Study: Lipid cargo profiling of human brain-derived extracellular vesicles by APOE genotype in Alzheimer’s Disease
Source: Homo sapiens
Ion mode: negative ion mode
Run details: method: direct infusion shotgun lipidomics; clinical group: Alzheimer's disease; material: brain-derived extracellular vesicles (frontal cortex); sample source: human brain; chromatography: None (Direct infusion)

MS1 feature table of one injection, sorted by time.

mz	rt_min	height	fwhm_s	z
868.951	1.02	5.4e4	5	-
636.389	1.02	5.1e4	24	-
606.378	1.03	6.6e4	6	-
909.645	1.03	6.4e4	6	-
827.521	1.03	6.4e4	14	-
881.521	1.03	5.7e4	5	-
828.577	1.03	5.2e4	6	-
804.516	1.04	4.6e4	4	-
614.529	1.06	6.5e4	14	-
709.945	1.06	6.0e4	4	-
842.934	1.06	5.5e4	6	-
754.576	1.07	7.4e4	14	-
664.348	1.07	6.2e4	13	-
749.531	1.08	7.6e4	12	-
872.531	1.08	6.7e4	5	-
777.565	1.08	6.7e4	18	-
870.550	1.08	6.0e4	9	-
661.547	1.08	5.0e4	7	-
904.950	1.08	4.8e4	3	-
837.624	1.08	4.4e4	4	-
854.502	1.09	8.1e4	14	-
854.522	1.09	6.5e4	13	-
860.595	1.09	6.1e4	15	-
608.357	1.09	6.0e4	8	-
846.623	1.09	5.9e4	7	-
890.670	1.10	7.4e4	5	-
756.555	1.10	7.1e4	4	-
856.498	1.10	7.0e4	11	-
876.652	1.10	6.7e4	5	-
804.956	1.11	5.7e4	13	-
557.321	1.11	4.8e4	6	-
819.536	1.12	8.1e4	50	-
823.566	1.12	7.6e4	36	-
914.540	1.12	7.0e4	13	-
942.928	1.12	6.9e4	4	-
828.540	1.12	6.5e4	7	-
902.546	1.12	6.4e4	9	-
859.628	1.12	6.2e4	10	-
865.504	1.12	5.8e4	5	-
700.486	1.12	5.5e4	5	-
968.945	1.12	7.7e4	28	-
728.496	1.12	7.4e4	15	-
736.405	1.12	7.1e4	25	-
775.937	1.12	6.7e4	9	2
630.208	1.12	6.6e4	8	-
863.613	1.12	6.4e4	8	-
637.356	1.12	4.3e4	8	-
870.515	1.13	6.7e4	14	-
587.319	1.13	5.9e4	3	-
678.399	1.13	5.8e4	30	-
725.940	1.13	5.7e4	17	-
826.583	1.13	5.5e4	6	-
676.384	1.13	5.3e4	8	-
594.379	1.13	5.0e4	5	-
664.384	1.13	4.8e4	5	-
880.611	1.13	4.7e4	6	-
678.436	1.13	4.6e4	6	-
940.832	1.13	4.4e4	3	-
654.363	1.14	7.1e4	12	-
652.384	1.14	7.1e4	12	-
558.315	1.14	6.5e4	24	-
855.506	1.14	5.5e4	8	-
606.378	1.14	5.3e4	7	-
675.942	1.14	5.1e4	4	-
832.645	1.15	6.0e4	9	-
831.523	1.15	6.0e4	4	-
722.515	1.15	5.4e4	7	-
772.514	1.15	5.2e4	3	-
812.581	1.16	6.6e4	11	-
614.492	1.16	5.6e4	5	-
916.621	1.16	5.4e4	8	-
602.529	1.19	6.0e4	8	-
762.507	1.20	6.2e4	9	-
752.561	1.20	5.6e4	4	-
756.556	1.20	4.5e4	4	-
936.843	1.21	4.9e4	13	-
692.379	1.22	5.5e4	6	-
781.572	1.22	5.0e4	7	-
752.534	1.22	4.1e4	5	-
782.569	1.24	5.7e4	4	-
866.660	1.24	5.1e4	6	-
937.942	1.24	4.8e4	5	-
779.520	1.24	4.6e4	4	-
819.519	1.25	7.1e4	28	-
798.531	1.25	6.6e4	7	-
622.337	1.25	6.4e4	4	-
830.593	1.25	5.5e4	20	-
823.531	1.25	5.1e4	9	-
850.554	1.25	5.0e4	4	-
872.531	1.26	6.1e4	5	-
878.668	1.26	5.5e4	7	-
819.616	1.26	5.5e4	7	-
890.670	1.26	5.4e4	4	-
954.844	1.26	4.6e4	2	-
718.542	1.27	4.9e4	3	-
681.525	1.27	4.4e4	6	-
875.930	1.32	6.1e4	5	-
866.519	1.32	6.1e4	4	-
727.529	1.33	8.0e4	7	-
850.524	1.33	7.8e4	4	-
